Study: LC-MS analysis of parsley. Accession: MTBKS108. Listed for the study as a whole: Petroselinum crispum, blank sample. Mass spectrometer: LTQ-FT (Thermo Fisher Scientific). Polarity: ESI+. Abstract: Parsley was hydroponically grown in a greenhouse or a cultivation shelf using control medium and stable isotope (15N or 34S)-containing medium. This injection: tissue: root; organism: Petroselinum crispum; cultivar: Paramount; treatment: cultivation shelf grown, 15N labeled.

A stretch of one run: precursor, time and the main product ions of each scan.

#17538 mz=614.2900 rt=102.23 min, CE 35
≤ 10 %: m/z 525.3621,539.3555,541.3594,542.3168,556.3906,568.3563,569.7200,571.3930,577.6865,582.4678,587.5484,597.4539
10–30 %: m/z 553.4017,567.4091,581.5203,596.5037
> 30 %: m/z 554.3907,555.3964,595.5828

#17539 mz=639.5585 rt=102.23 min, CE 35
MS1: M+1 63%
≤ 10 %: m/z 205.1318,341.3889,367.3413,377.0054,384.4322,387.3110,407.5011,421.4230,443.2530,470.3890,493.1096,511.3951,538.8192,557.1860,574.9763,581.3889,588.6822
10–30 %: m/z 373.2617,406.7122,553.4795,575.6343,579.5654,602.7062
> 30 %: m/z 371.1759,389.3106,611.5787,620.6411,621.5656

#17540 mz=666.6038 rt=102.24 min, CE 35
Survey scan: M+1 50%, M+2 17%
10–30 %: m/z 201.9412,245.2716,257.1513,295.2272,307.3430,325.3809,354.6688,447.6909,483.4641,489.3363,499.5669,527.4996,535.7964,554.8820,555.6351,579.1358,591.5829,608.5306,611.4116,618.3746,624.0696,625.5988,627.3967
> 30 %: m/z 465.4299,607.5797,642.5692,648.9040,649.6799

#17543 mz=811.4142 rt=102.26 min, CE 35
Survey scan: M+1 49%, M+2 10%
≤ 10 %: m/z 389.2458,501.4280,535.3680,551.3501,581.4152,631.2679,707.1926,741.4184,792.6686,793.7344
10–30 %: m/z 431.4893,493.4316,568.5443,735.3959
> 30 %: m/z 569.4816

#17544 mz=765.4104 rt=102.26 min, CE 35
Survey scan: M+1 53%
≤ 10 %: m/z 347.3756,411.4637,720.2007
10–30 %: m/z 225.1699,363.1476,365.2510,419.2513,433.4951,435.3358,495.4155,501.1991,510.2321,520.6406,521.4967,567.5073,595.3870,661.5698,671.5571,676.0334,688.8746,721.6895,746.8177
> 30 %: m/z 393.4023,463.2997,503.4808,613.4310,689.6120,747.6984

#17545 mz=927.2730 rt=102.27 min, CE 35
10–30 %: m/z 355.4113,373.1242,429.2077,463.1278,476.2610,521.4970,615.6304,647.8629,669.4080,726.0638,767.7993,799.5068,845.0504,881.3776,883.9651
> 30 %: m/z 620.6039,685.5723,709.3327,746.7222,752.5205,759.5380,822.7650,868.7040,880.6916,889.8115,908.4371,909.4208,910.0712

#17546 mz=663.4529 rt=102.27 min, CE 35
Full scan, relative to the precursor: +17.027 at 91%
≤ 10 %: m/z 495.3552,497.7472,575.4864,644.8459,645.7231
> 30 %: m/z 551.4159,607.4813

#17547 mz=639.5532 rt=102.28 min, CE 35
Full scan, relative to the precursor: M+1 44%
≤ 10 %: m/z 317.8549,321.3760,341.2191,387.3978,388.7899,391.3826,427.3955,488.0510,536.3864,539.3787,567.4665,575.4498,593.0229,593.6374,602.5027,603.5765,607.3294,610.5815
10–30 %: m/z 283.1516,369.3782,371.3481,406.8614,442.3329,443.3987
> 30 %: m/z 389.4285,611.6088,620.6712,621.6306

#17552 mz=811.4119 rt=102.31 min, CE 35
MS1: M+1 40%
≤ 10 %: m/z 389.3607,405.4302,431.4425,493.3651,501.3718,535.5808,551.5021,561.6581,581.4363,735.6343,792.8589,793.6223
10–30 %: m/z 568.4188
> 30 %: m/z 569.3875

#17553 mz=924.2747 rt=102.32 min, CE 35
10–30 %: m/z 342.2188,397.3183,429.9631,491.2192,537.9488,588.6675,621.6710,661.7396,680.3774,683.7901,782.7538,795.8228,813.0015,859.0106,866.8328,869.7786
> 30 %: m/z 341.1259,429.1325,431.0406,609.5629,650.5840,708.3793,827.1683,881.6241,890.5408,891.2856,908.7769,909.6859

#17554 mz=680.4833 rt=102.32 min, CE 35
10–30 %: m/z 199.0330,218.1005,351.3811,368.4549,369.3059,405.2501,445.4683,517.3699,518.4485,525.6720,532.6480,533.6783,552.5436,554.7859,561.7872,567.4757,575.3163,579.8917,605.8554,619.5441,650.8127,663.8316,664.7608
> 30 %: m/z 595.5536,634.6172,647.7173,661.5378,662.7689

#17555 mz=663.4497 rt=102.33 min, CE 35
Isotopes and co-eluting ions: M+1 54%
≤ 10 %: m/z 495.3049,497.7595,575.6297
10–30 %: m/z 645.3304
> 30 %: m/z 551.4312,607.4838

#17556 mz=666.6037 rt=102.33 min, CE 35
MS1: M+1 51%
≤ 10 %: m/z 515.4094,555.7651,583.3225,607.3455
10–30 %: m/z 233.1339,281.3367,312.8836,330.2612,420.4145,425.2693,453.2834,471.1316,473.4869,479.1912,487.2029,539.2390,547.6646,554.4838,609.7964,618.6988,621.9310,623.8081,635.6445
> 30 %: m/z 424.3804,469.3474,625.7393,639.7055,649.5225

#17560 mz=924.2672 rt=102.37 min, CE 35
10–30 %: m/z 495.4190,593.3700,661.6824,689.8223,691.8430,723.1888,728.6359,777.6824,835.9567,849.5967,852.1540,866.8240,874.8755,897.0058
> 30 %: m/z 567.4767,635.5776,660.4816,669.3198,695.6830,719.7715,803.7321,837.4568,863.7409,865.0668,879.1592,891.6717,905.8510,906.6725

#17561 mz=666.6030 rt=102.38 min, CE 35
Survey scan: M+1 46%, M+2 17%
≤ 10 %: m/z 225.2424,263.8883,340.1506,369.2624,459.7226,464.5191,497.2720,516.6566,523.3673,606.7985
10–30 %: m/z 253.0919,370.8611,385.3573,454.6573,483.3964,554.4513,557.9732,578.8526,592.5810,599.3037,608.6900,623.1634,648.7202,649.4960
> 30 %: m/z 610.4880,625.0577,638.7302,647.8871

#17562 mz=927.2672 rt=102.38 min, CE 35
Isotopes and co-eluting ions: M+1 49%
10–30 %: m/z 492.6968,508.7682,552.4995,599.6221,603.7986,605.0872,667.2879,677.8519,686.6010,708.2583,753.4736,781.4490,856.1906,865.4658,867.5683,883.5700,890.5468,899.7759
> 30 %: m/z 340.9250,355.2310,371.4063,429.0823,563.3818,594.5079,757.1075,805.5644,908.8701,909.9866

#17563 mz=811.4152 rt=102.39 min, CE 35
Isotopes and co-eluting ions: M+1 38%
≤ 10 %: m/z 389.4201,431.4062,501.6064,535.4877,551.4302,581.4216,613.5637,631.4598,735.4564,792.8015,793.7462
10–30 %: m/z 493.3317,568.6113
> 30 %: m/z 569.3922

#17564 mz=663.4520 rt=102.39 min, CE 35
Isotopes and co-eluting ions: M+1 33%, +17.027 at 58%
≤ 10 %: m/z 495.3946,498.3668,644.5895
10–30 %: m/z 575.5522,645.5947
> 30 %: m/z 551.4606,607.3673

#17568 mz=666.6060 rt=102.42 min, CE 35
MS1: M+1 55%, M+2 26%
≤ 10 %: m/z 324.2598,485.7658,536.6916,562.3994,623.3962
10–30 %: m/z 216.9425,273.2027,296.3092,311.9255,354.0670,356.6830,406.7332,423.2950,434.3955,470.0602,492.9989,497.4880,552.6270,565.3094,583.1447,607.4647,609.4539,621.5831,634.2249
> 30 %: m/z 610.6969,647.8260,648.8463,649.9124

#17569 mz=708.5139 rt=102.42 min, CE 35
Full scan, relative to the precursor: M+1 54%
10–30 %: m/z 336.3066,456.5082,474.6515,489.5615,509.7169,520.2523,553.3757,616.6801,647.3365,659.3984,688.3321
> 30 %: m/z 365.1106,427.1502,519.5591,521.1530,525.1412,559.5439,566.7508,603.7843,609.6104,632.4018,651.7169,663.6321,666.0204,680.5820,689.5886,690.6011,691.8245

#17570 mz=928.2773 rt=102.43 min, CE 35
10–30 %: m/z 341.2254,372.1068,439.4263,446.1913,537.2991,588.8447,660.0087,739.7214,756.0751,768.4288,786.0021,805.7230,823.7324,839.9905,842.1520,859.1048,869.8724,882.7166,883.7690,891.0652,892.8692,895.5607,910.9704
> 30 %: m/z 431.1978,867.8515,881.8321,891.8010,909.6832

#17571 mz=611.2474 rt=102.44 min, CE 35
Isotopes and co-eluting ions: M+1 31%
≤ 10 %: m/z 491.3837,547.3869,552.4150,565.3795,584.5327,592.4859,593.4560
10–30 %: m/z 523.1655,550.3935,582.4726
> 30 %: m/z 551.4024,583.4407

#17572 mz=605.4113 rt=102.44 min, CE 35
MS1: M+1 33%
≤ 10 %: m/z 519.4357,588.5383
10–30 %: m/z 547.5135,579.5204
> 30 %: m/z 411.3302,587.4782

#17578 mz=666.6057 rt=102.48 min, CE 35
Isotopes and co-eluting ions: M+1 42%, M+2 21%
≤ 10 %: m/z 369.2701,433.2045,459.8880,477.2903,487.5052,540.6332,550.7271,553.2977,558.4460,578.7379,583.4740,594.4411,602.7369,609.6537,620.4084,624.9308,629.8641,638.6826,639.4225,651.0405
10–30 %: m/z 497.4830,500.5702,554.6904,566.4800,649.3067
> 30 %: m/z 610.4683,647.6611,648.6655

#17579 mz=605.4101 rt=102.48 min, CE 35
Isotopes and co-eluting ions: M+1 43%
≤ 10 %: m/z 588.4962
10–30 %: m/z 547.3447,579.5630
> 30 %: m/z 411.3242,587.4516

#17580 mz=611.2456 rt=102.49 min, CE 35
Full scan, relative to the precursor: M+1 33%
≤ 10 %: m/z 491.3720,537.3823,552.4561,565.5603,579.4260,584.3678,592.4736,593.4804
10–30 %: m/z 523.3580,550.5289,582.5262
> 30 %: m/z 551.3904,583.4197

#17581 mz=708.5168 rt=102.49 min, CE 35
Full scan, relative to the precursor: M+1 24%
10–30 %: m/z 287.3323,349.0573,351.1635,393.4532,395.2769,462.1935,526.7993,532.7748,535.5286,536.4845,540.6097,552.4572,606.3460,610.6390,632.6729,634.2539,647.8736,653.5883,667.6238,678.5672,679.8157,689.4721,693.2910
> 30 %: m/z 418.7358,576.7814,648.6790,663.2693,690.6827

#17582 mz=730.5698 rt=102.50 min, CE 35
≤ 10 %: m/z 335.1815,605.5020,615.7867,655.9725,670.3701,672.7165,673.8055,683.6198
10–30 %: m/z 419.3400,478.4765,488.1512,494.2640,543.5919,590.3165,601.5250,616.7755,628.8948,642.7150,643.7472,671.9000,684.5359,685.4377,700.9459,702.6693,713.4824,714.3143
> 30 %: m/z 528.6544,712.6716

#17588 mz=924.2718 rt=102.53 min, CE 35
10–30 %: m/z 587.2364,639.5536,697.8546,704.3957,807.4017
> 30 %: m/z 299.3481,475.5458,491.4927,575.7723,589.4097,619.3305,662.5744,715.9809,803.7609,825.9619,835.7214,838.6464,842.7863,863.7486,864.8635,877.9235,879.6970,880.7031,888.9364,891.4091,895.8831,905.2653,905.9966

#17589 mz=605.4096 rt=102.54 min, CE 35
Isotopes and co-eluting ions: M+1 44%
≤ 10 %: m/z 331.2204,333.2361,347.2413,367.1962,433.4421,441.4156,477.1270,503.4593,542.9882,544.6055,547.3481,549.3966,559.5336,561.1248,573.3342
10–30 %: m/z 301.1495,327.3279,410.2341,411.2695,427.4343,428.3281,545.5394,546.3979,569.5176
> 30 %: m/z 586.5577,587.6086

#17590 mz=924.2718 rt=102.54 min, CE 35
10–30 %: m/z 341.1474,345.3019,502.9235,636.6705,766.6633,826.1761,909.8387
> 30 %: m/z 325.1454,355.0125,395.3605,429.1901,445.3632,637.3910,670.0062,697.7552,744.2164,780.4290,804.6365,807.4496,836.6890,861.3854,864.7241,868.1318,878.9769,888.4221,889.0401,906.9015,907.7477

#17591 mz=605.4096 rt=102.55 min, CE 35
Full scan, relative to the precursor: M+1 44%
≤ 10 %: m/z 347.2592
10–30 %: m/z 547.4750,579.4609,588.5738
> 30 %: m/z 411.3015,587.4796

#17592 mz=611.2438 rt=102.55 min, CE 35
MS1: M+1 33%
≤ 10 %: m/z 491.3511,522.4389,552.3209,565.4373,578.2715,584.5010,592.4998,593.4123
10–30 %: m/z 523.4112,550.5124,582.5385
> 30 %: m/z 551.3952,583.4319

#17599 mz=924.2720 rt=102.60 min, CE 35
≤ 10 %: m/z 461.4483,651.1600,720.8155,837.2861,848.0792
10–30 %: m/z 477.8634,483.2192,505.5240,507.4263,509.5909,525.1348,598.6144,621.1306,639.6914,649.7240,688.8061,723.9102,725.8443,786.3218,791.6729,792.4135,803.7850,850.9651,862.6337,878.6381
> 30 %: m/z 863.7169,905.9071,906.5892

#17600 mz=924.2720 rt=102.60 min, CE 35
10–30 %: m/z 305.2990,341.0884,453.1298,494.4057,626.6381,697.5823,805.7952,860.6670
> 30 %: m/z 353.2645,370.9836,410.3494,429.1161,478.6663,547.4638,587.3880,651.4952,683.6229,797.3036,804.6462,807.4330,839.8466,864.5854,867.2568,875.9471,879.6874,888.0347,906.8350,907.6558

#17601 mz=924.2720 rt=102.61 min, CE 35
10–30 %: m/z 356.1727,370.9478,429.3535,446.3175,529.6822,597.7921,623.7148,632.3531,633.3748,651.5525,655.6008,671.4868,707.5887,749.5721,751.9224,767.6920,852.9221,866.2822,867.0195,868.7188,879.7964,898.6723,908.8954
> 30 %: m/z 341.1435,430.0949,867.9020,889.8257,907.7107

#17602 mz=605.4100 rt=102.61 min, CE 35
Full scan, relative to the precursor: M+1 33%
≤ 10 %: m/z 201.2276,277.2355,297.3426,311.2722,357.3311,361.3193,367.1875,411.3867,433.4550,449.5334,500.8654,503.0790,527.5292,531.4772,543.5639,544.4279,546.6234,558.8549,569.4319,573.5889,577.6385,578.5532
10–30 %: m/z 301.0884,545.5839,547.5858
> 30 %: m/z 327.2863,586.6138,587.5948

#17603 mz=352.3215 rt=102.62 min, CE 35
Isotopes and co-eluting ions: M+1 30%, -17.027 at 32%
≤ 10 %: m/z 317.3214
> 30 %: m/z 335.2463

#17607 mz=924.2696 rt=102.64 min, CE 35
10–30 %: m/z 341.0836,445.1426,499.3432,508.2814,519.0823,545.5150,581.3840,628.5016,677.5419,697.8213,724.5063,727.6183,733.9742,804.4100,825.3066,837.8968,863.0707,865.0623,876.7562,878.6531,881.1155,888.0939,892.4248
> 30 %: m/z 429.0748,868.0628,888.8625,906.6714,907.9252

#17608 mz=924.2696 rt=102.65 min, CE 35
10–30 %: m/z 340.9641,342.0824,408.8519,428.9634,547.2596,595.4995,710.6946,744.7137,754.2057,769.7795,777.7949,793.0806,795.3569,800.6721,805.8956,811.4836,816.5547,838.9006,863.9481,879.9853,882.1212
> 30 %: m/z 281.0895,430.2286,865.7565,867.6330,889.6390,907.7526,908.8651

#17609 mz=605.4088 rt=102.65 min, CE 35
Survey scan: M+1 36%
≤ 10 %: m/z 329.3367,428.4041,441.4366,517.4240,541.2416,544.3447,545.5325,561.5654,569.2575
10–30 %: m/z 301.2430,327.3326,411.3664
> 30 %: m/z 586.5703,587.5612

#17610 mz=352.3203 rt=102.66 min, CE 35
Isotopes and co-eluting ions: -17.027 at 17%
≤ 10 %: m/z 317.2592
> 30 %: m/z 335.2686

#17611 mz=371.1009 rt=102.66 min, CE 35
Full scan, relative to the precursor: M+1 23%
≤ 10 %: m/z 118.0460,224.1737,229.2019,231.1789,233.2665,234.0371,242.9179,251.1394,267.3203,285.2660,297.1959,301.2576,324.2672,330.3168,341.3382
10–30 %: m/z 259.0203,273.0278,286.1519,287.2874,293.2008,294.3582,311.1612,325.2495,339.2911,342.3647,343.3290
> 30 %: m/z 352.3738,355.1986

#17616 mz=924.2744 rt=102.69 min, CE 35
10–30 %: m/z 325.2204,355.1776,356.2106,371.1605,429.0270,430.0420,467.4534,567.5659,599.7881,667.4920,737.0829,745.8053,757.5170,771.3345,779.6450,791.7580,803.4849,825.8884,833.8868,838.9697,869.0182,880.7248,889.3441
> 30 %: m/z 863.9212,867.8511,893.8788,897.4356,907.8086

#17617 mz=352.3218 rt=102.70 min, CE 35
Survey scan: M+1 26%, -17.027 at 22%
≤ 10 %: m/z 317.2899
> 30 %: m/z 335.2576

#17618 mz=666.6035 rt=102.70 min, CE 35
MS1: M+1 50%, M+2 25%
≤ 10 %: m/z 201.9572,223.9173,367.4419,387.3433,428.3702,443.2292,445.1448,503.7404,521.5364,528.5829,533.3873,539.1866,541.4814,554.2665,563.7290,593.3658,621.2532,639.5843,640.6054,650.9263,652.4941
10–30 %: m/z 515.5584,565.7462,622.7115,623.6939
> 30 %: m/z 435.4458,648.9907,649.8222

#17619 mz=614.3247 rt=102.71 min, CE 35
≤ 10 %: m/z 365.3400,367.1373,368.2552,453.2454,467.5521,549.6779
10–30 %: m/z 431.3685,474.5097,475.6795,489.4030,511.4649,513.4312,522.9680,525.4830,529.4349,552.7430,555.3447,569.5252,582.4164,586.5148
> 30 %: m/z 553.4716,556.2711,567.6215,568.4481,581.5394,585.5872,595.5316,596.5983

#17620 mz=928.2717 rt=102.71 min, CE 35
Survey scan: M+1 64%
10–30 %: m/z 356.1386,379.4657,447.6670,517.5508,523.2178,610.5433,647.5153,653.6569,673.8069,725.5087,739.6218,769.7798,783.4840,793.8235,809.8250,812.0526,823.6667,826.7912,839.9699,853.8900,865.8259,867.1838,869.9774,892.0891
> 30 %: m/z 429.2044,697.7617,867.8460,909.8738

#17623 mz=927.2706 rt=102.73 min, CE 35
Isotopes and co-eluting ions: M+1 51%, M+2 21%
10–30 %: m/z 301.1745,429.3621,431.1844,432.4052,445.2253,464.3364,504.9572,530.8237,627.4750,646.6066,699.5845,713.1629,751.9401,776.7454,796.7328,823.7791,841.7081,845.7305,866.8544,868.7564,871.8202,891.1231,899.3184,909.6921
> 30 %: m/z 866.0657,869.8341,890.2203,908.8748

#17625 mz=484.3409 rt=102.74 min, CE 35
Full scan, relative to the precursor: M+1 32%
≤ 10 %: m/z 227.1823,255.1427,279.1917,295.7262,331.3463,341.1262,382.3370,392.3078,420.0718,421.5140,425.0529,426.2897,434.2116,438.4702,439.4781,443.0022,448.4817,455.0456,467.2008
10–30 %: m/z 269.2440,465.4109
> 30 %: m/z 297.1771,407.4634,466.3523

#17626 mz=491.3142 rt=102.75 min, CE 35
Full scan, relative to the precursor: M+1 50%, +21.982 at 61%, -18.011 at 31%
≤ 10 %: m/z 397.3742,417.4122,434.7346,437.3787,463.5028,474.5680
10–30 %: m/z 309.2000,321.0708,351.4226,353.1619,363.3034,375.2569,376.8022,391.2771,393.3240,401.4417,403.2602,431.3928,432.4311,445.3638,446.4206,447.3561,449.4043,455.4973,459.0981
> 30 %: m/z 433.4664,472.5347,473.4447
